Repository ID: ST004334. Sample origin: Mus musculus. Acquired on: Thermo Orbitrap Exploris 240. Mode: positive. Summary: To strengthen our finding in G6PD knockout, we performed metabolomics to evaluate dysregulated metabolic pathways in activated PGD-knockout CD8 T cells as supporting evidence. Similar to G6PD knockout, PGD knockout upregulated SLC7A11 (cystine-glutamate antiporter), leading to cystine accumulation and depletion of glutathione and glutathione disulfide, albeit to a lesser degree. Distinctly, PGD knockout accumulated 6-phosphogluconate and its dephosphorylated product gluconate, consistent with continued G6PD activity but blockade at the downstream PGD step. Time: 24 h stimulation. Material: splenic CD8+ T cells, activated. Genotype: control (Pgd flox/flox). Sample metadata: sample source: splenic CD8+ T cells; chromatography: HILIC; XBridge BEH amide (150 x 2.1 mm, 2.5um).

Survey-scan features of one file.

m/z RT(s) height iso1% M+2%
197.157 116 4.0e4 - -
438.379 116 3.9e4 - -
317.151 117 1.5e5 - -
332.070 117 6.0e4 - -
309.160 117 4.2e4 - -
403.299 117 3.9e4 - -
587.208 117 3.8e4 - -
884.543 118 9.1e4 53 -
533.337 118 7.1e4 - -
629.301 118 6.3e4 - -
279.137 118 4.6e4 - -
362.209 118 4.6e4 - -
157.130 118 4.3e4 - -
860.544 118 3.8e4 - -
886.559 119 9.3e4 48 -
888.575 119 7.9e4 53 -
862.560 119 4.5e4 - -
838.559 119 4.4e4 - -
890.590 119 3.8e4 - -
837.575 124 5.4e4 - -
797.580 124 4.1e4 - -
813.575 125 7.4e4 45 -
377.045 125 6.6e4 - -
841.606 125 5.8e4 59 -
400.121 125 5.6e4 - -
839.590 125 5.3e4 - -
507.438 128 4.7e5 26 -
493.422 128 6.4e4 - -
502.210 131 5.7e4 - -
557.279 132 5.0e5 30 -
542.243 132 4.1e5 26 -
309.127 132 2.6e5 14 -
583.295 132 7.7e4 - -
792.575 132 7.0e4 39 -
506.172 132 6.3e4 - -
438.298 132 6.2e4 - -
788.543 132 5.8e4 54 -
816.575 132 5.8e4 44 -
577.519 133 5.7e5 36 8
794.591 133 3.3e5 45 12
324.217 133 2.9e5 15 -
370.277 133 1.7e5 21 27
771.515 133 9.0e4 52 -
629.300 133 7.9e4 34 -
715.354 133 6.9e4 32 -
358.278 134 6.4e5 18 4
451.376 134 3.4e5 21 -
568.457 134 7.5e4 - -
698.304 134 6.1e4 - -
683.269 135 2.3e5 34 -
316.212 135 7.2e4 - -
437.360 135 6.9e4 - -
647.198 135 4.4e4 - -
139.126 135 4.3e4 - -
766.560 136 4.1e5 48 12
540.426 136 2.3e5 33 -
465.391 136 6.0e4 - -
673.326 136 5.7e4 - -
386.363 136 5.4e4 - -
737.358 137 2.4e5 29 -
302.215 137 2.3e5 - -
154.119 137 1.4e5 - -
131.043 137 9.7e4 - -
386.272 137 7.5e4 - -
747.377 137 7.4e4 - -
906.314 137 4.4e4 - -
674.289 138 6.4e5 30 -
136.112 138 6.2e5 - -
682.364 138 5.8e5 38 -
819.581 138 5.2e5 55 -
952.303 138 5.0e5 90 66
762.560 138 4.7e5 58 -
691.315 138 3.9e5 24 -
411.105 138 3.4e5 - -
801.571 138 3.2e5 57 -
721.363 138 3.1e5 - -
998.290 138 3.1e5 83 -
184.060 138 2.4e5 - -
707.106 138 1.8e5 46 -
733.326 138 1.8e5 - -
751.337 138 1.7e5 - -
735.342 138 1.6e5 - -
805.602 138 1.3e5 50 -
817.260 138 1.2e5 62 -
695.361 138 1.2e5 - -
891.279 138 1.1e5 66 64
189.057 138 1.0e5 - -
707.311 138 9.9e4 - -
732.341 138 9.9e4 - -
846.628 138 9.8e4 45 -
709.327 138 9.8e4 - -
710.395 138 9.1e4 - -
693.332 138 8.9e4 - -
701.356 138 8.2e4 - -
672.271 138 7.8e4 - -
750.523 138 7.4e4 - -
726.532 138 7.2e4 - -
965.298 138 6.5e4 74 -
749.539 138 6.4e4 - -
832.297 138 6.1e4 - -
686.574 138 5.9e4 - -
818.597 138 5.1e4 - -
780.570 139 7.1e5 54 14
353.048 139 5.0e5 17 -
777.571 139 4.4e5 45 14
288.199 139 3.7e5 - -
501.336 139 3.2e5 - -
676.305 139 2.7e5 29 -
752.539 139 2.3e5 37 -
773.540 139 1.8e5 53 -
667.191 139 1.7e5 - -
698.500 139 1.6e5 50 -
652.450 139 1.5e5 - -
724.507 139 1.5e5 51 -
646.257 139 1.5e5 - -
494.207 139 1.4e5 - -
705.295 139 1.3e5 - -
794.549 139 1.3e5 52 -
212.149 139 1.2e5 - -
743.241 139 1.2e5 - -
685.437 139 1.0e5 - -
758.277 139 1.0e5 - -
484.310 139 9.9e4 - -
688.268 139 9.2e4 - -
723.306 139 9.2e4 - -
740.503 139 8.1e4 - -
642.211 139 6.9e4 - -
658.293 139 6.8e4 - -
172.109 139 5.9e4 - -
716.229 139 4.7e4 - -
177.130 139 4.6e4 - -
301.205 140 1.7e5 - -
576.419 140 1.3e5 - -
227.657 140 1.1e5 - -
559.396 140 9.7e4 - -
568.192 140 9.6e4 - -
669.223 140 9.5e4 - -
637.305 140 8.8e4 - -
574.431 140 8.5e4 - -
460.364 140 8.3e4 - -
566.440 140 8.1e4 - -
692.299 140 8.0e4 - -
624.419 140 7.6e4 - -
520.434 140 6.4e4 - -
379.355 141 6.9e5 21 -
393.370 141 6.1e5 - -
167.034 141 5.7e5 - -
576.333 141 5.1e5 42 -
798.589 141 4.9e5 52 -
490.390 141 4.4e5 38 -
544.392 141 4.3e5 40 -
442.354 141 3.2e5 25 -
396.420 141 2.9e5 27 -
413.267 141 2.7e5 - -
537.150 141 2.4e5 70 -
572.423 141 2.2e5 - -
479.444 141 2.2e5 - -
554.441 141 2.0e5 - -
490.345 141 1.9e5 - -
135.102 141 1.9e5 - -
516.361 141 1.6e5 - -
586.439 141 1.4e5 43 -
477.428 141 1.4e5 - -
522.380 141 1.3e5 - -
558.407 141 1.3e5 - -
478.354 141 1.2e5 - -
475.298 141 1.2e5 - -
604.364 141 1.0e5 - -
261.148 141 1.0e5 - -
536.166 141 9.7e4 - -
670.470 141 9.0e4 - -
634.541 141 9.0e4 - -
658.542 141 8.9e4 - -
593.159 141 7.6e4 - -
696.476 141 7.5e4 - -
501.351 141 7.4e4 - -
480.405 141 6.6e4 - -
604.450 141 6.5e4 - -
177.112 141 5.8e4 - -
398.363 142 6.1e5 25 -
354.373 142 4.7e5 18 -
368.389 142 4.0e5 24 -
548.302 142 3.9e5 33 -
402.373 142 3.9e5 29 -
374.342 142 3.8e5 21 -
499.334 142 3.8e5 28 -
365.339 142 3.5e5 - -
429.373 142 3.3e5 33 -
473.319 142 3.1e5 - -
299.258 142 3.0e5 - -
531.275 142 2.6e5 36 -
313.274 142 2.5e5 - -
998.760 142 2.4e5 - -
403.233 142 2.4e5 - -
366.323 142 2.4e5 - -
424.452 142 2.2e5 - -
260.168 142 1.8e5 - -
330.301 142 1.8e5 - -
396.384 142 1.7e5 - -
382.405 142 1.5e5 - -
